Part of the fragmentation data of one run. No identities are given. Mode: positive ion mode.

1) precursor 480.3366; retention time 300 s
Peak m/z: 105.0905 107.0858 163.1127 172.0921 175.1121 184.0672 187.1127 209.1284 211.1482 214.1718 227.1443 227.1915 241.1882 251.1865 269.1853 279.2302 284.2513 293.2309 296.2084 296.2608 316.8412 319.1821 319.2426 320.0925 337.2476 342.2076 350.8528 372.3329 402.3992 416.9598 421.0800 423.3687 425.1672 426.2506 426.8174 432.8585
int: 48 50 54 54 40 49 48 73 52 54 100 58 46 45 39 46 52 43 59 50 45 57 57 39 40 47 48 45 51 50 49 48 39 51 57 41

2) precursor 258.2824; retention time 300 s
Peak m/z: 103.0514 107.0920 108.0884 110.9755 115.9647 123.0234 124.0049 128.9931 132.0333 133.9795 148.0778 158.9859 162.9273 172.9658 180.9851 183.1159 191.0290 196.9321 197.9994 198.9145 210.2228 212.9249 215.9452 216.9260 217.9402 233.1207 234.1699 234.9461 235.9290 236.9352 236.9551 240.2686 252.9508 252.9771 254.9549 256.2650
int: 40 51 54 38 45 37 34 51 55 73 44 44 37 48 44 42 39 40 53 81 35 37 43 42 40 54 49 89 35 61 43 36 100 36 35 35

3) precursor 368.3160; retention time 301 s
Peak m/z: 93.9595 103.0494 118.0862 129.0836 134.1075 140.0654 158.9333 164.0667 166.9350 172.9162 176.9462 178.0804 182.8846 199.0423 224.1232 228.2181 228.9067 232.8840 238.0847 272.2190 273.2270 282.0993 288.2559 299.1150 302.1671 308.3002 314.0577 316.3777 320.2172 324.2409 324.8694 325.1943 332.8716 352.3177 353.3161 357.2262
int: 62 61 50 66 39 57 46 49 48 41 33 55 34 34 61 23 59 45 55 40 55 28 61 33 63 72 40 50 40 56 71 52 57 100 38 24

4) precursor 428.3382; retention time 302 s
Peak m/z: 96.0786 129.9913 133.0959 135.0766 137.0556 144.9933 150.0956 151.1501 169.1006 175.1096 227.1467 237.1282 245.7847 252.9346 258.0609 262.9177 267.1725 286.1929 287.2505 287.9757 297.2192 309.2053 310.3676 330.8896 337.1418 341.2334 344.1126 349.2900 361.1805 364.8944 367.2919 381.8575 390.1888 425.8854 426.3206 428.3331
int: 15 22 16 17 17 18 12 13 17 16 17 17 18 13 13 13 16 13 16 16 12 16 17 16 14 17 16 16 19 12 16 20 18 17 14 100

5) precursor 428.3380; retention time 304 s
Peak m/z: 105.0700 113.0764 119.0833 132.9858 133.1005 133.9969 136.0840 143.9939 150.0906 159.0787 159.1113 175.1068 182.0973 192.9278 194.1979 204.0655 235.9657 239.1508 261.2240 262.2118 270.0933 272.1378 273.1451 275.1605 296.2563 320.2704 346.8963 371.2054 373.6659 378.1932 381.1541 381.2162 387.0127 418.3133 426.2409 428.3327
int: 11 9 11 8 8 9 10 8 10 8 9 9 11 9 10 8 9 8 11 9 10 9 10 10 9 8 10 9 9 8 9 8 10 8 33 100

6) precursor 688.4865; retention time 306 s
Peak m/z: 108.8755 122.8734 127.8683 202.2368 203.0466 222.7850 237.0850 261.1434 272.9213 274.2709 275.2772 276.0617 296.2540 297.2551 299.1215 368.3208 370.0793 370.8833 374.1655 384.0717 403.2251 413.2592 419.2572 427.2692 454.2959 457.6979 480.4190 541.3106 555.7698 577.7776 590.7628 591.2705 617.1415 629.1318 658.4047 675.3128
int: 4 4 4 4 5 3 4 3 3 100 20 3 10 3 4 4 3 4 3 3 3 4 4 4 3 3 3 3 3 3 4 3 4 3 3 4

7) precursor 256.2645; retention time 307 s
Peak m/z: 107.0858 126.9479 127.9673 132.0856 133.1050 134.9427 135.0788 140.9126 148.0749 149.1272 155.0035 158.0117 168.9712 170.0225 185.0074 186.0802 188.0161 193.1819 196.1206 198.9273 199.9299 200.9407 212.9741 216.9249 222.1621 224.1379 225.0291 230.0574 231.9347 234.9409 235.0560 235.9564 236.9259 236.9504 240.2786 256.2611
int: 13 12 13 15 13 12 15 15 10 13 14 10 13 9 12 9 15 12 10 12 12 10 12 22 11 10 15 11 10 19 9 15 12 17 15 100

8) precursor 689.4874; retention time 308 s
Peak m/z: 111.0781 115.1372 120.1047 169.0487 235.0956 248.1318 249.1542 274.2728 274.3065 275.2696 278.3301 288.7624 294.2193 296.2605 297.2720 335.1723 352.2997 369.3065 382.1681 404.3164 414.2712 414.9030 435.0501 437.2005 496.7601 499.2057 525.8877 537.3431 550.7969 555.1700 568.8058 594.2392 596.8262 603.8535 625.3712 640.9457
int: 16 13 14 13 18 11 11 100 11 23 13 14 12 23 13 15 9 13 11 11 10 11 15 16 9 10 12 14 15 11 13 11 10 13 9 9

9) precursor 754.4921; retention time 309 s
Peak m/z: 130.0481 147.0845 172.8613 218.1547 233.1725 240.2379 252.1080 265.1543 303.2018 307.0862 308.0912 340.2814 341.2841 342.2920 342.3735 409.3073 437.1926 438.1939 438.8632 439.1965 440.9114 441.7387 452.7040 455.1661 471.1444 495.1396 524.7532 546.9672 559.3917 560.0458 577.2862 614.3639 621.3019 671.7264 691.0762 710.3243
int: 5 6 4 4 5 5 7 5 5 6 7 100 26 8 5 6 27 7 5 4 4 4 5 4 4 5 5 4 4 4 4 5 4 4 4 4

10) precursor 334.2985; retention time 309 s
Peak m/z: 101.0783 118.0862 124.1224 132.0974 170.0797 191.1034 199.8626 201.9261 209.1285 216.1324 217.7906 229.0693 239.0925 242.2445 242.2800 243.2552 254.2480 254.8726 257.9747 258.8956 272.8922 273.9183 278.9115 285.1812 286.2755 287.2788 293.8922 294.8990 295.9485 298.9259 302.2501 324.6817 331.9035 332.3066 332.3566 334.2961
int: 29 31 34 34 39 43 31 24 33 31 23 23 43 100 27 50 84 42 32 22 21 25 31 37 45 30 28 35 24 33 34 31 49 34 28 37

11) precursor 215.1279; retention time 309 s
Peak m/z: 97.9888 98.0952 116.9306 116.9951 118.0603 126.0622 132.0928 134.9408 139.0772 143.9749 149.0132 150.9106 151.1135 155.9238 156.9761 162.1259 162.9401 162.9820 168.9740 173.0863 174.9695 175.9344 191.9567 194.0069 197.9971 202.9619
int: 46 60 60 29 34 48 46 100 41 29 52 38 40 64 37 41 31 6 43 11 33 67 24 42 41 71

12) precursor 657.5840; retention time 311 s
Peak m/z: 132.9859 135.0027 199.1490 244.0851 276.1150 288.9486 299.7415 302.9005 308.8872 310.1329 331.1249 334.7141 340.2815 341.2838 379.2192 388.2465 405.2252 422.7431 424.2207 435.0921 437.2106 458.8312 466.8199 481.2660 509.8120 536.3483 538.7878 540.7563 540.7980 548.7828 548.8667 552.9375 557.0562 574.2651 606.8246 655.3065
int: 7 10 10 13 8 9 8 7 7 10 9 8 100 21 10 12 9 19 9 9 12 9 13 10 13 9 9 8 8 9 7 8 9 10 9 9

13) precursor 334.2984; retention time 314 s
Peak m/z: 101.0602 120.0503 129.9936 131.0183 132.1000 134.9449 149.1055 149.1322 160.0460 161.9666 163.1152 165.1001 181.0655 184.1077 186.0695 191.9346 200.2085 214.2242 228.2241 233.0934 242.2459 243.2481 245.0835 251.1141 258.8890 270.2764 277.1834 277.9025 282.9852 286.2720 287.2673 294.9175 299.8825 316.2816 328.6971 332.3093
int: 11 9 12 6 20 11 8 11 10 13 10 7 9 9 10 9 8 9 10 9 100 18 7 7 10 7 11 7 7 24 8 9 9 13 9 9

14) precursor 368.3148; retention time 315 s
Peak m/z: 108.0926 119.0846 121.0986 122.0899 163.1102 214.1427 224.0874 232.0985 237.8792 244.9497 247.1523 251.0543 252.0069 258.0832 279.2669 280.8913 286.9707 289.8994 293.6808 296.2906 302.2396 303.3021 304.1375 305.0365 314.7736 333.1220 334.2992 336.3279 341.1489 351.1473 352.3154 353.2787 353.3311 354.3375 365.3428 368.3138
int: 23 29 38 29 20 29 29 25 17 20 45 14 27 22 20 19 18 27 12 27 29 22 19 20 14 13 17 28 16 16 28 27 25 17 24 100

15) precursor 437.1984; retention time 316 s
Peak m/z: 91.9823 120.0808 132.1065 144.1013 146.1256 159.0737 183.0325 199.1492 248.0630 249.1544 258.0544 264.2642 272.2583 296.1639 303.1164 314.8512 319.0898 320.8687 322.1537 324.2804 329.3229 332.6574 338.8713 341.2334 342.1635 343.8617 344.8878 350.8678 387.1067 392.8452 418.0816 422.3340 424.8188 432.8503 435.2247 437.1936
int: 4 3 3 4 4 4 6 4 4 4 4 4 3 3 11 3 4 3 3 9 4 3 4 3 4 4 4 3 4 4 3 3 3 4 3 100

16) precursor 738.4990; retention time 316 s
Peak m/z: 93.0671 95.0849 121.0986 135.0049 144.1610 155.1968 167.1021 199.1741 221.1821 240.9937 272.1270 327.3246 330.2314 352.9236 355.1053 366.2139 368.3065 410.2412 437.1950 438.1940 438.2507 439.2052 455.2295 495.1349 541.9315 553.7747 587.2446 600.3741 601.7297 605.9623 626.7551 641.2029 646.7449 657.1812 672.3603 738.5099
int: 6 6 6 5 6 4 5 6 4 6 6 4 6 4 6 5 5 5 100 19 6 9 5 6 4 5 5 4 4 6 4 5 5 6 5 12

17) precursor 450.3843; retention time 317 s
Peak m/z: 120.0873 122.0723 122.8559 133.0868 135.1182 140.9056 170.1108 174.1059 175.1464 196.1013 209.1342 215.1743 216.1792 220.1569 239.1786 240.1177 274.1223 295.3089 300.2888 301.2951 312.9167 321.2573 328.3150 341.2321 342.2409 367.1357 368.8794 371.8727 385.8087 388.3430 388.8345 389.3499 407.9684 409.1704 414.8643 421.2843
int: 25 28 24 29 28 30 26 24 24 39 24 24 27 25 30 34 29 24 100 48 30 24 29 24 40 24 32 25 27 49 31 40 25 25 25 27

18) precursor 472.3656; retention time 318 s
Peak m/z: 121.0986 123.0765 131.0889 132.0014 136.0376 142.1573 145.1011 159.1164 160.1140 161.0920 171.0746 181.1324 184.0700 195.0387 210.0528 212.2319 215.1481 256.2726 264.2029 306.1179 309.2893 326.2820 342.3623 346.9558 359.9041 377.0957 383.2969 387.1499 392.8457 402.6667 403.1458 410.8377 450.2865 453.3389 464.4592 472.3594
int: 24 20 16 17 19 17 23 17 22 20 16 22 20 16 19 17 17 20 16 26 19 19 18 24 21 16 16 19 20 20 16 18 20 20 21 100

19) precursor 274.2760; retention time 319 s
Peak m/z: 96.0182 97.9908 102.0906 106.0387 106.0838 106.9788 117.0876 120.0830 128.9819 138.9646 140.9747 149.0132 158.9272 168.9248 178.9254 191.0538 194.1176 197.0410 198.9267 199.0759 210.9502 212.9162 216.9372 218.9338 226.0239 229.0782 234.9514 235.9566 240.0560 244.9279 252.9613 254.2505 255.2600 256.2556 257.2627 267.9077
int: 45 33 35 32 32 45 45 23 36 27 36 38 40 36 27 27 51 35 100 47 26 40 25 23 35 36 65 39 45 35 30 31 28 32 17 24

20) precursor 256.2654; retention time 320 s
Peak m/z: 74.0483 92.9808 97.9927 102.0905 103.0756 117.0961 125.0236 128.9977 129.0813 130.0797 135.0789 146.9638 158.9984 169.0643 172.8141 174.8648 180.0098 190.9200 198.9103 212.9210 213.9157 214.9176 216.9289 226.8140 230.0636 231.0572 231.9287 234.9410 235.0713 237.1342 240.2687 251.0699 251.8963 253.9682 256.2624
int: 2 2 2 2 2 2 2 3 2 2 2 2 2 3 3 2 2 2 2 2 2 2 4 3 2 2 2 4 2 3 5 2 2 2 100

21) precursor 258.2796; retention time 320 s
Peak m/z: 93.0690 97.9967 98.9716 102.0925 105.0675 107.0910 109.0646 120.0829 130.9953 135.0765 139.0044 142.8696 148.0828 154.9491 157.0682 176.8958 177.0625 193.0632 194.9609 198.9113 198.9328 200.9267 205.1352 211.0772 216.9251 218.9279 234.1574 234.9436 235.9504 236.9489 238.0110 239.1815 248.9315 251.1109 252.9470 256.2617
int: 29 42 33 51 46 37 42 37 36 36 35 32 38 35 32 44 33 28 35 59 32 90 33 41 29 42 40 54 46 29 39 34 30 32 64 100

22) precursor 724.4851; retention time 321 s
Peak m/z: 137.1091 177.0308 186.0857 192.9775 263.2431 264.1284 270.1750 293.9943 300.9063 323.8398 399.3209 406.2305 415.1585 437.1942 437.2364 437.2685 437.4890 438.1957 439.2338 454.1691 455.2082 466.3770 481.8024 489.2352 500.9718 506.7937 516.9725 521.0915 569.1049 576.7458 584.3464 599.4922 607.3731 631.2944 665.2977 703.0959
int: 7 10 8 11 10 6 7 8 6 8 6 7 7 100 10 6 6 20 7 8 7 8 10 10 8 10 6 6 6 6 6 10 6 8 9 8

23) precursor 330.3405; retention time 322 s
Peak m/z: 96.0766 98.9717 102.0893 106.0853 115.0477 132.1027 152.9600 155.0804 174.8990 186.1156 200.1522 207.0683 208.0024 210.8779 218.9191 232.9381 235.8710 237.8546 247.1429 257.1000 269.1070 270.2767 270.9176 271.9190 272.8939 284.2890 286.3140 287.2568 287.3077 290.8585 299.9135 310.3079 313.3249 315.3278 328.3113 330.3376
int: 29 18 43 33 25 25 23 28 25 23 29 20 42 25 23 23 20 29 20 25 28 28 25 29 42 23 24 30 26 26 20 21 19 21 21 100

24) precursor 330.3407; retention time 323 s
Peak m/z: 102.0897 103.0919 105.0740 106.0846 111.1035 116.0762 123.0567 124.0781 127.0064 131.0025 131.0708 134.9427 142.0840 161.0113 200.9411 210.9562 213.9073 229.1146 230.2540 245.0744 245.9970 256.2622 258.1027 266.2924 270.2745 286.3144 289.8827 294.9162 303.1847 312.3225 313.1950 313.3323 321.9031 325.0260 328.3189 330.3367
int: 32 28 43 47 23 34 24 35 24 23 29 29 28 26 33 22 39 26 28 24 26 26 26 25 46 24 32 49 36 52 29 24 34 26 28 100

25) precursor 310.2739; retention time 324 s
Peak m/z: 97.9928 115.0499 131.0025 139.1335 140.9648 146.0732 149.0157 151.1111 156.9562 159.0789 159.1266 159.9883 175.1202 180.1728 181.0897 184.0405 186.9253 192.9115 213.1254 216.9989 223.9299 228.9009 245.9626 258.2944 258.8902 276.9020 294.9162 295.1930 303.3336 307.1281
int: 26 25 27 38 29 24 22 29 32 24 40 37 31 25 11 35 37 33 33 39 35 43 32 29 39 100 33 27 12 20

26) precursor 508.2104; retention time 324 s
Peak m/z: 104.1061 116.0762 135.1137 143.0838 178.1602 184.0674 200.1355 209.1919 228.2333 232.9236 245.7194 249.0762 250.9726 278.0393 278.9183 290.2451 293.2211 301.1448 310.2775 310.3223 318.0282 320.0537 321.1649 323.9297 336.0631 342.3810 342.8744 347.7197 438.2069 438.2470 448.8783 452.0486 468.2050 473.2365 492.1855 508.2036
int: 41 48 57 33 42 33 41 36 38 47 40 47 42 48 39 47 43 35 49 39 33 34 46 42 68 58 40 41 48 41 49 37 40 34 35 100

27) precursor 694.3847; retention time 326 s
Peak m/z: 100.0534 153.0242 163.0621 168.0652 184.0756 201.0906 222.1566 260.1198 276.2541 283.1027 286.0993 324.2914 335.1876 355.1208 407.3142 420.2444 424.8275 437.1960 441.3546 447.1314 454.1706 480.8781 482.8822 524.1524 526.5002 551.1575 558.7808 560.3381 560.5171 564.2764 577.3242 577.3600 578.3254 595.3338 609.3265 624.3384
int: 51 48 42 48 37 75 37 41 38 37 47 49 46 100 38 44 39 64 45 38 48 43 42 40 44 53 47 41 43 47 54 42 86 38 53 42

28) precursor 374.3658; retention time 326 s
Peak m/z: 86.8653 110.9736 114.0983 125.0549 146.1189 150.1031 152.1079 152.9504 154.9989 156.0605 156.9887 159.0840 163.1434 198.9612 206.8655 224.8536 231.1059 239.1112 251.1775 253.0882 253.2781 255.1173 269.2641 281.3251 297.8954 304.1344 312.3267 313.1986 313.3305 315.8830 316.8665 319.8617 327.1595 335.1548 346.3266 354.8874
int: 13 19 20 12 23 15 19 13 18 23 17 15 12 16 23 17 19 12 22 14 14 14 14 12 21 17 100 12 70 14 23 20 17 14 23 19

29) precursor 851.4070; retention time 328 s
Peak m/z: 132.9881 133.0822 141.0544 219.9857 242.1499 286.0887 366.2140 374.0814 413.2683 436.9070 437.1931 438.0510 438.1951 439.1998 441.1536 449.3163 486.3319 526.3490 632.7949 671.7108 674.2701 674.3527 688.7148 696.0627 807.9957
int: 2 3 2 3 2 3 2 3 2 5 100 2 33 11 2 2 2 2 3 3 2 3 2 2 2

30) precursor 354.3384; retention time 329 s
Peak m/z: 106.0849 106.9172 108.0141 110.9756 136.9346 142.0459 162.9096 165.1589 171.9681 175.0359 179.1197 183.9648 190.1011 195.9064 201.0763 218.8868 219.2135 230.9316 249.0226 249.1764 252.0575 254.9258 266.9613 266.9970 269.8973 281.1080 292.2986 293.1323 294.9228 299.1976 308.9117 313.1419 331.2108 336.3240 338.3554 354.3374
int: 22 15 14 14 41 16 14 22 17 19 19 22 17 16 21 16 22 21 23 18 14 21 22 14 19 16 14 15 15 18 18 20 23 16 14 100

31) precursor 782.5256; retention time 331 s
Peak m/z: 167.1049 172.8772 173.1310 219.1373 225.1281 226.9462 233.0543 283.0794 308.0867 319.1685 339.2272 342.1531 352.3490 368.3134 369.3168 370.3159 433.3064 437.1917 437.2422 438.1945 439.2030 440.1939 451.5204 455.3237 495.7423 513.3215 516.1825 569.7421 626.4028 638.6431 699.7103 716.6953 718.1763 740.0502 763.3674 763.4114
int: 4 3 4 3 4 3 4 3 4 4 4 3 4 100 34 6 3 21 4 4 4 3 5 5 3 4 3 4 3 3 3 4 3 3 4 3

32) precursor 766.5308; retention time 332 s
Peak m/z: 132.9895 149.1008 174.1269 194.1318 278.1716 332.1286 343.0735 349.1939 351.1740 352.2930 354.3044 354.3380 355.0872 358.2312 411.2336 433.2733 437.1956 438.1997 438.2440 439.2069 449.3297 453.1745 468.1450 468.3170 514.1104 528.7618 583.4921 584.3261 585.3818 611.2824 633.1761 637.0809 651.0932 678.1243 731.4291 763.5268
int: 24 17 24 29 27 33 22 20 17 17 18 17 18 15 18 18 100 99 27 16 23 16 22 17 27 17 18 14 20 16 19 14 21 20 18 18

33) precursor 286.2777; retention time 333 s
Peak m/z: 72.9774 91.0541 100.0761 105.0684 107.0532 107.0854 110.0725 110.9758 112.0512 121.0989 127.0088 142.0842 142.9865 147.0172 149.0743 150.1349 174.1836 177.9932 186.8277 198.9378 211.0807 212.2324 215.0990 217.1194 219.1228 234.1641 237.1655 240.2755 250.1984 258.9281 262.9506 268.2623 269.2677 269.9131 270.2379 270.2771
int: 52 47 85 56 48 44 38 46 43 54 56 55 42 43 56 57 100 36 45 52 49 52 51 53 37 48 53 59 40 47 47 96 87 60 49 37

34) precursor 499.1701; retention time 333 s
Peak m/z: 93.0731 104.1094 124.9934 150.0229 155.0858 159.1218 176.1063 179.1760 195.1087 205.0361 213.1055 221.0407 231.0186 239.0530 245.0281 256.2641 268.1331 299.1551 309.1711 320.8411 322.1678 333.2245 341.2306 355.0351 357.4377 361.3705 368.0709 374.2939 382.8968 409.8315 417.4119 453.1537 456.8405 471.1682 474.1767 496.1901
int: 50 61 100 46 49 53 52 46 48 50 47 49 46 46 60 79 47 47 57 53 61 48 50 49 49 57 48 53 62 49 47 76 57 95 49 53

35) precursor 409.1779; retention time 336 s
Peak m/z: 105.0764 135.8546 143.0838 144.0848 176.0638 182.0627 191.1091 197.1306 203.0357 215.0462 230.1997 231.0364 250.9537 255.3016 256.0935 269.1815 274.9037 280.1621 287.0620 294.9265 296.0753 300.9206 314.2414 316.8452 319.9471 323.8653 338.0777 350.8943 366.8503 370.9761 371.2137 384.8526 386.8826 391.2428 404.1772 409.1759
int: 41 47 43 54 51 45 49 41 41 44 49 44 55 44 55 41 42 58 44 46 46 42 46 63 59 42 46 60 41 57 52 44 59 48 52 100

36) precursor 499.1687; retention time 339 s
Peak m/z: 104.1081 124.9892 143.0083 154.9951 161.0166 166.9952 185.0103 203.0253 205.0492 210.2258 215.0344 233.0480 235.0690 240.2256 245.1397 248.0068 249.0792 259.0594 261.0732 263.0695 269.0731 276.9151 277.0752 283.0958 289.0738 293.0609 299.0807 319.0806 324.2814 325.2805 350.1568 437.1848 439.2108 453.1588 477.3340 499.1654
int: 35 100 82 37 30 40 44 42 30 54 30 31 30 30 30 46 29 41 50 34 33 30 74 34 44 31 34 34 30 34 39 42 30 77 30 32

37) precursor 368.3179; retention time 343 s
Peak m/z: 107.0489 121.0680 123.0390 125.1327 133.0983 169.1214 173.0209 191.1254 193.1711 209.0624 211.7744 211.9829 240.9259 244.7257 253.0754 257.9651 268.1651 268.2597 268.3084 271.8910 282.0827 295.0972 299.1564 300.1928 305.8745 306.9886 308.9432 309.8564 322.3314 324.2948 354.2665 358.3663 359.8589 363.9757 368.3133
int: 3 3 5 4 2 3 3 3 3 3 3 3 3 3 2 5 5 14 2 3 3 4 4 4 3 4 3 3 2 3 4 5 4 3 100

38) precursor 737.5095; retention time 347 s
Peak m/z: 100.0490 106.9644 160.0761 206.1105 247.1365 285.1808 293.0742 325.2873 393.1880 405.1607 415.3488 421.2268 423.0535 430.2429 437.0979 437.1938 438.2088 460.8908 461.9247 468.7983 478.2159 504.3070 530.6329 562.9059 565.3246 593.1343 618.5113 619.0457 622.6287 638.6918 663.1855 671.7360 694.3682 718.4039 729.2827 737.4985
int: 15 12 12 13 12 10 11 11 12 11 13 11 10 11 12 10 13 10 14 16 13 11 10 16 10 13 20 11 10 11 13 10 11 10 10 100

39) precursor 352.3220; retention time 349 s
Peak m/z: 102.1026 106.0878 125.0013 136.9345 141.0449 142.0742 147.1109 159.9805 162.0526 165.0796 167.0557 170.9262 195.1220 200.9831 206.1134 211.1090 212.9132 225.0620 232.9294 240.9195 267.0456 275.1440 298.0151 298.2658 309.9856 313.0608 315.1758 320.0533 334.3023 334.7210 336.2657 336.3187 336.3751 338.3420 350.2718 352.3232
int: 62 43 60 67 47 46 42 38 47 41 39 54 61 51 48 42 43 71 56 83 55 58 43 41 44 40 35 43 43 38 44 75 60 67 43 100

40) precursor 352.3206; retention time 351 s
Peak m/z: 92.0606 95.0443 102.0926 106.0816 106.1023 123.0412 125.1327 135.0767 159.1215 166.0779 171.0799 176.9383 194.9194 197.1304 208.2005 213.2038 214.0759 216.1003 220.0419 228.9790 232.9265 243.8925 258.8764 295.1860 297.0719 307.8464 309.1386 312.8148 313.0435 326.2893 336.3166 336.3900 337.3328 337.3647 338.3447 352.3180
int: 56 48 55 44 42 45 34 42 38 31 47 40 47 59 39 49 46 46 36 37 31 41 40 41 28 33 40 29 48 39 100 54 76 45 42 51

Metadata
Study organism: Bryozoan and Tunicates
Mass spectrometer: maXis
Study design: Extracts of bryozoan and tunicate invertebrates from a reef were profiled by UPLC-MS/MS for molecular networking.
Preparation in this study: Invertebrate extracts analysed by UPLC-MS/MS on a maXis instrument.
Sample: material: invertebrate extract (bryozoan or tunicate); method: UPLC-MS/MS, maXis
Data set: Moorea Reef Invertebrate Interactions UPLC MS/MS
